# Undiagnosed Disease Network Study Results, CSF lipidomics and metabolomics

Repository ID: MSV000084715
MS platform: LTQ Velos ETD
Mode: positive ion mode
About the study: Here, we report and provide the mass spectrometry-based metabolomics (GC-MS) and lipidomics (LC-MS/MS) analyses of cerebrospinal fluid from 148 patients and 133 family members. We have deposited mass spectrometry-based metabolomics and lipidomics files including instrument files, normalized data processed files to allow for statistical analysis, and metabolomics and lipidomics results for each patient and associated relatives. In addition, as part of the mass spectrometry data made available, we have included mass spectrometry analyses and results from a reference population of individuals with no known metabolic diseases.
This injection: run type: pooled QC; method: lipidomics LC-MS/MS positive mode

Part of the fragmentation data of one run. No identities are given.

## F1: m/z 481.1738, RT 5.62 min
mz: [151.0154, 181.0259, 189.0310, 245.0935, 301.1559, 369.0492, 425.1118, 481.1747]
y: [35, 340, 203, 532, 26, 120, 1000, 229]

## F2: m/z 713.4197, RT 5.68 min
mz: [158.9367, 166.0406, 216.0190, 242.1299, 298.0956, 416.2021, 459.2631, 499.1766, 538.2844, 581.2898]
y: [50, 25, 712, 29, 721, 112, 28, 1000, 42, 372]

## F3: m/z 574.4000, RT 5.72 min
mz: [222.1508, 260.1834, 431.3030, 436.4570, 466.7978, 474.3699, 481.8734, 487.2889, 488.3989, 517.2988, 521.4630, 525.2048, 556.4781, 557.5374]
y: [120, 253, 322, 112, 93, 258, 160, 942, 1000, 159, 245, 131, 358, 246]

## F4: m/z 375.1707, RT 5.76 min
mz: [263.0464, 319.1088, 375.1717]
y: [445, 1000, 633]

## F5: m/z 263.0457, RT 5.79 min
mz: [135.0339, 147.0792, 149.0965, 152.9120, 163.1698, 165.1330, 175.1569, 179.1389, 181.1746, 189.1452, 203.2367, 231.1949, 245.2226, 246.1712]
y: [59, 50, 83, 51, 37, 159, 32, 83, 45, 110, 32, 50, 1000, 64]

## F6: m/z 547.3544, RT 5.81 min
mz: [284.8726, 417.1221, 473.0116, 475.1202, 475.8319, 485.7036, 487.1900, 488.2577, 511.3725, 512.2606, 529.2993, 530.2941, 538.1323, 538.7822]
y: [33, 36, 52, 172, 53, 30, 967, 187, 41, 36, 145, 320, 1000, 421]

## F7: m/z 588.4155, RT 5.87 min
mz: [169.1180, 465.8597, 471.5024, 487.4718, 525.2338, 528.2361, 529.3653, 531.3741, 547.2159, 553.0012, 553.8821, 569.4537, 570.4420, 571.4327]
y: [279, 133, 225, 166, 333, 133, 306, 174, 193, 241, 131, 135, 1000, 842]

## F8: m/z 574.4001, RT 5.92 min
mz: [282.2468, 337.2299, 353.2437, 419.3726, 425.3681, 431.4027, 453.3499, 481.1859, 487.2965, 488.3610, 516.1678, 519.1089, 556.4410, 557.3156]
y: [56, 67, 60, 175, 116, 261, 128, 58, 1000, 948, 75, 55, 355, 381]

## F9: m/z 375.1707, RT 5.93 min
mz: [263.0467, 319.1091, 320.1133, 375.1721]
y: [480, 1000, 33, 665]

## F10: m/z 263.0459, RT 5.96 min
mz: [109.0082, 135.0056, 137.0421, 157.0472, 165.0982, 167.1740, 167.7919, 177.0063, 179.1469, 181.1714, 204.9780, 219.1433, 221.0932, 245.1891]
y: [155, 62, 35, 56, 201, 189, 47, 138, 170, 131, 112, 97, 48, 1000]

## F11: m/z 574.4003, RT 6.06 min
mz: [287.2178, 341.1739, 381.3183, 420.1929, 430.7130, 431.4922, 487.2981, 488.3342, 515.2118, 538.4512, 542.4112, 545.6030, 556.5223, 557.3176]
y: [182, 276, 149, 203, 113, 531, 1000, 301, 247, 132, 353, 345, 776, 374]

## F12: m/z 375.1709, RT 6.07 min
mz: [263.0466, 319.1091, 375.1720]
y: [432, 1000, 603]

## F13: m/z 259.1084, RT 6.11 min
mz: [203.0466, 259.1095]
y: [1000, 378]

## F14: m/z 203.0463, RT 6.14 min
mz: [99.0312, 123.1564, 139.0002, 143.0267, 147.1032, 174.9728, 185.1264]
y: [124, 108, 50, 431, 555, 195, 1000]

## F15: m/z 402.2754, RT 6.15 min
mz: [88.0567, 315.2349, 318.0457, 339.0673, 342.1577, 344.2859, 345.2140, 346.9435, 366.3776, 367.3255, 369.8388, 384.2984, 385.2617, 394.4518]
y: [1000, 162, 73, 71, 102, 135, 125, 72, 74, 78, 85, 384, 647, 74]

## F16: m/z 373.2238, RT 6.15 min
mz: [94.0240, 105.9382, 176.0341, 181.9105, 331.3716, 339.0449, 344.9961]
y: [856, 819, 891, 936, 877, 812, 1000]

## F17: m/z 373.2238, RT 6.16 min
mz: [134.0768, 205.0593, 225.2408, 254.2795, 256.2979, 302.3345, 313.0628, 317.3558, 338.3121, 341.2888, 354.3798, 355.2386, 356.3329, 357.0376]
y: [196, 206, 228, 214, 253, 386, 452, 265, 186, 255, 204, 1000, 561, 196]

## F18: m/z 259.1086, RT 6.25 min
mz: [203.0466, 259.1100]
y: [1000, 354]

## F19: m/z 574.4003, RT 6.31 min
mz: [102.0669, 133.0859, 172.0091, 177.1120, 196.8139, 375.1679, 384.3318, 439.1795, 533.0023, 563.0020]
y: [196, 1000, 127, 375, 121, 135, 119, 145, 142, 123]

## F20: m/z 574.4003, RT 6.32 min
mz: [359.1970, 380.3732, 481.3747, 482.1649, 515.2549, 521.5067, 539.1628, 543.2099, 555.5165, 556.5275, 557.4636, 565.2061, 565.9115]
y: [22, 22, 60, 29, 66, 26, 28, 24, 21, 84, 67, 1000, 334]

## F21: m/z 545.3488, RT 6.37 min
mz: [255.1800, 357.2124, 358.3543, 401.9358, 415.1787, 474.8393, 484.4949, 485.1642, 489.0757, 501.2806, 527.3582, 528.2070, 536.1602, 537.4409]
y: [166, 164, 139, 163, 239, 168, 165, 588, 199, 275, 1000, 556, 271, 140]

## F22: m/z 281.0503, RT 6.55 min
mz: [109.0870, 122.9431, 128.0237, 137.0996, 179.1145, 207.0829, 211.1504, 211.8813, 222.2398, 237.2650, 263.2653, 265.1048, 267.1291, 268.8550]
y: [69, 73, 101, 126, 87, 273, 128, 73, 180, 69, 1000, 97, 101, 69]

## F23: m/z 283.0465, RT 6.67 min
mz: [133.0208, 155.1632, 177.0212, 195.2028, 213.1137, 227.1351, 247.2255, 251.2297, 265.2133, 266.1875, 266.9433, 268.1379, 268.9646, 283.0423]
y: [283, 145, 267, 208, 128, 196, 190, 183, 1000, 248, 352, 114, 199, 556]

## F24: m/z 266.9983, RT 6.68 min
mz: [123.1494, 129.0040, 130.0747, 151.1194, 155.0812, 169.0331, 176.0815, 177.2104, 197.2518, 207.0775, 209.2371, 211.1598, 231.2460, 249.1301]
y: [255, 156, 124, 111, 124, 162, 388, 164, 94, 115, 123, 408, 253, 1000]

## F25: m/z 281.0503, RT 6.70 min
mz: [139.0284, 151.0573, 183.1357, 202.9584, 207.0179, 221.2422, 223.2055, 245.2917, 246.2568, 263.2002, 264.2398, 265.1007, 266.1722, 267.0298]
y: [61, 68, 66, 89, 628, 162, 50, 187, 66, 1000, 302, 72, 82, 70]

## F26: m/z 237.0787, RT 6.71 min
mz: [104.0645, 108.1049, 163.1098, 165.0355, 167.1344, 168.9003, 177.1612, 179.1544, 190.9277, 193.0211, 195.1634, 209.1578, 219.1405, 223.0592]
y: [364, 38, 32, 32, 66, 43, 66, 79, 113, 51, 131, 147, 1000, 39]

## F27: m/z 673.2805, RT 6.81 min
mz: [198.9921, 331.0855, 387.1483, 505.0936, 549.3870, 561.1557, 617.2185, 673.2811]
y: [64, 167, 206, 219, 68, 1000, 751, 160]

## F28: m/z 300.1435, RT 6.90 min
mz: [168.0451, 182.2190, 199.0841, 229.1821, 241.1341, 242.0905, 253.1121, 258.0735, 264.2036, 268.2903, 281.2847, 282.2200, 283.1351, 284.1109]
y: [130, 120, 190, 135, 340, 212, 112, 370, 164, 303, 111, 955, 1000, 304]

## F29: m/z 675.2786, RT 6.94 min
mz: [333.0829, 389.1456, 507.0915, 562.1592, 563.1537, 618.2222, 619.2170, 675.2793]
y: [53, 114, 80, 65, 663, 67, 1000, 393]

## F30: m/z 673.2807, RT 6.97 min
mz: [198.9920, 331.0854, 387.1483, 505.0935, 561.1557, 617.2185, 673.2802]
y: [60, 161, 204, 220, 1000, 732, 157]

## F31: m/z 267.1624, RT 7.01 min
mz: [123.0074, 137.1170, 169.1263, 176.0643, 178.9936, 193.2481, 207.0626, 209.0092, 211.0846, 221.1555, 231.1151, 248.2612, 249.2327, 267.1646]
y: [188, 79, 226, 131, 80, 89, 107, 121, 266, 108, 212, 88, 1000, 246]

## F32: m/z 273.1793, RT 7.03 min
mz: [149.0940, 161.0639, 187.1761, 199.0444, 203.1789, 211.8817, 212.9207, 215.1520, 227.2622, 231.2004, 241.1853, 245.2949, 255.2383, 256.2379]
y: [174, 90, 79, 78, 190, 101, 105, 190, 158, 131, 133, 312, 1000, 187]

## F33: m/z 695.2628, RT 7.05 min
mz: [299.1573, 397.0833, 435.2597, 453.1406, 471.0662, 489.0927, 637.2813, 639.1345, 640.1953, 659.3796, 663.0842, 676.6594, 677.3893, 678.3401]
y: [181, 286, 110, 935, 540, 130, 122, 1000, 265, 135, 132, 114, 412, 173]

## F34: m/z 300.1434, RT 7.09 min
mz: [83.1113, 155.0942, 168.1853, 196.9969, 209.0887, 212.2030, 228.2451, 240.2918, 254.1978, 270.2323, 271.2599, 282.1719, 283.1671]
y: [22, 30, 46, 24, 24, 23, 1000, 224, 47, 47, 189, 229, 35]

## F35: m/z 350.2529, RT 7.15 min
mz: [115.0935, 117.0728, 133.1042, 135.0833, 143.0885, 144.1201, 171.1197, 218.1568, 350.2537]
y: [145, 32, 81, 43, 147, 21, 1000, 79, 83]

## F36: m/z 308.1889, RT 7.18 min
mz: [102.0532, 128.9643, 143.1316, 144.1185, 171.0618, 176.0471, 218.0985, 248.2512, 249.1542, 267.1300, 272.2306, 285.0735, 290.1977, 291.2748]
y: [122, 529, 29, 50, 693, 1000, 790, 24, 24, 814, 35, 149, 210, 49]

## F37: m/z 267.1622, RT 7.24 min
mz: [122.9981, 129.0063, 137.1515, 169.1084, 175.9213, 203.1295, 207.2155, 209.1655, 211.0284, 221.0435, 231.2220, 235.2639, 249.1391, 250.2647]
y: [239, 97, 132, 333, 104, 138, 102, 201, 292, 94, 211, 165, 1000, 101]

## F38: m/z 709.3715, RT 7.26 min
mz: [225.1709, 409.2214, 411.1168, 449.1381, 467.1600, 485.1136, 624.1667, 648.0422, 651.3155, 653.1287, 666.2618, 673.2316, 691.2764, 692.3405]
y: [138, 120, 259, 138, 1000, 411, 193, 142, 148, 172, 242, 142, 695, 233]

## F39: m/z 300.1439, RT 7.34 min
mz: [95.1102, 123.0339, 164.9023, 168.0820, 200.0517, 212.2226, 239.2089, 240.1144, 245.1156, 256.1256, 259.2159, 265.1769, 272.1120, 283.2588]
y: [80, 166, 82, 127, 115, 110, 160, 404, 86, 98, 74, 122, 75, 1000]

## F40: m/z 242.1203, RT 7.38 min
mz: [154.1821, 155.1157, 181.9130, 182.9670, 186.1813, 188.1778, 198.1912, 199.2530, 206.2008, 207.0513, 210.1762, 224.1516, 225.1088, 242.1225]
y: [136, 219, 618, 98, 153, 116, 202, 486, 94, 147, 233, 1000, 367, 201]

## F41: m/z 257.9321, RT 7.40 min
mz: [104.0896, 173.0354, 183.0955, 187.2302, 197.2247, 198.2500, 201.0936, 209.0170, 212.1925, 215.0663, 223.0886, 230.2685, 240.1488, 241.1732]
y: [162, 47, 119, 179, 161, 65, 180, 108, 79, 85, 64, 77, 1000, 509]

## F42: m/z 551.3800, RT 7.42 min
mz: [146.9816, 346.3327, 368.3147, 492.3075, 551.3807]
y: [949, 550, 57, 1000, 225]

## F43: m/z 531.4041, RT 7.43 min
mz: [104.1067, 184.0732, 185.0768, 186.0775, 513.3945]
y: [37, 1000, 406, 288, 33]

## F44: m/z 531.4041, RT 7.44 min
mz: [124.9817, 184.0424, 185.0395, 186.0239, 511.3837, 512.3823, 513.3793]
y: [22, 845, 335, 199, 46, 269, 1000]

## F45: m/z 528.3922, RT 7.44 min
mz: [160.8650, 184.0731, 203.1072, 261.2615, 340.4059, 387.2976, 391.2701, 407.9673]
y: [199, 1000, 175, 205, 204, 229, 165, 195]

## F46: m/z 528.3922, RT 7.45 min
mz: [183.9800, 510.4046, 511.2971]
y: [493, 22, 1000]

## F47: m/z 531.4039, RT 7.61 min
mz: [104.1068, 105.1102, 167.9797, 184.0732, 185.0769, 185.9901, 186.0776, 390.3080, 470.2636, 488.2733, 513.3938, 531.4028]
y: [182, 53, 151, 1000, 397, 67, 277, 62, 93, 70, 40, 102]

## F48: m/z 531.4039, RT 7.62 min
mz: [167.9181, 184.0172, 185.0280, 186.0470, 389.2891, 390.2765, 470.2144, 471.2231, 488.2573, 511.3301, 512.4243, 513.3374, 514.0062]
y: [28, 513, 216, 161, 122, 1000, 191, 33, 25, 43, 132, 965, 28]

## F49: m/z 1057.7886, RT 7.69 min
mz: [104.1069, 105.1102, 124.9998, 184.0733, 185.0769, 258.1102, 346.3333, 511.3891, 512.3924, 529.3995, 530.4024]
y: [527, 23, 30, 947, 41, 33, 24, 165, 42, 1000, 249]

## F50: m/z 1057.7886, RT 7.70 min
mz: [511.3997, 528.7731, 529.4035, 530.3098, 543.4208, 631.6252, 632.4826]
y: [185, 71, 1000, 38, 69, 21, 269]

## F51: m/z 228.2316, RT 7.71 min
mz: [72.0160, 95.1301, 100.0452, 102.0379, 116.0636, 144.0677, 170.1340, 175.0524, 183.0933, 186.1067, 193.1528, 194.0786, 211.1975, 228.2287]
y: [99, 141, 137, 563, 104, 118, 102, 135, 78, 78, 513, 98, 310, 1000]

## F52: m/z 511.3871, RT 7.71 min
mz: [124.9999, 163.0156, 181.0262, 184.0734, 272.2967, 316.3232, 452.3155, 453.3191, 511.3885]
y: [21, 40, 17, 11, 6, 5, 150, 35, 1000]

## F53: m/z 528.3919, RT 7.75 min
mz: [184.0699, 510.3900, 511.3961]
y: [382, 1000, 901]

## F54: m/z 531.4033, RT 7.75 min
mz: [184.0107, 185.0377, 186.1021, 511.3422, 512.3673, 513.3535]
y: [212, 83, 49, 37, 232, 1000]

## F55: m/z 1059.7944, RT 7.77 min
mz: [104.1067, 105.1100, 124.9997, 184.0731, 185.0768, 186.0775, 258.1096, 511.3884, 512.3911, 513.3935, 529.3991, 530.4021, 531.4052]
y: [611, 104, 35, 1000, 173, 58, 26, 74, 106, 61, 448, 663, 417]

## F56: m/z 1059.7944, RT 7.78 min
mz: [511.4117, 512.4019, 513.3909, 529.3916, 530.3885, 531.3539, 543.3981, 544.4147, 545.4965, 632.5167, 633.4997, 634.4745, 1000.7581]
y: [146, 197, 96, 775, 1000, 535, 60, 78, 32, 175, 286, 185, 27]

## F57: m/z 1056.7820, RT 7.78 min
mz: [104.1068, 124.9996, 184.0732, 258.1103, 510.3817, 511.3886, 528.3926, 529.3990]
y: [524, 30, 1000, 29, 84, 94, 554, 559]

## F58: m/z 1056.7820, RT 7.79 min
mz: [510.3413, 511.3135, 527.5942, 528.3541, 529.3179, 542.4050, 543.3504, 631.3860, 632.4254]
y: [170, 188, 27, 1000, 948, 60, 73, 275, 259]

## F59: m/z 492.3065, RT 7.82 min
mz: [146.9817, 345.3285, 346.3328, 368.3142, 448.2815, 492.3074]
y: [198, 6, 125, 6, 26, 1000]

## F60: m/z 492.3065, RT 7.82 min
mz: [146.8952, 345.2238, 346.2877, 347.3322, 368.2581, 448.2520, 473.3026, 474.2556, 475.4043, 483.8726]
y: [963, 58, 1000, 33, 445, 427, 33, 100, 50, 106]
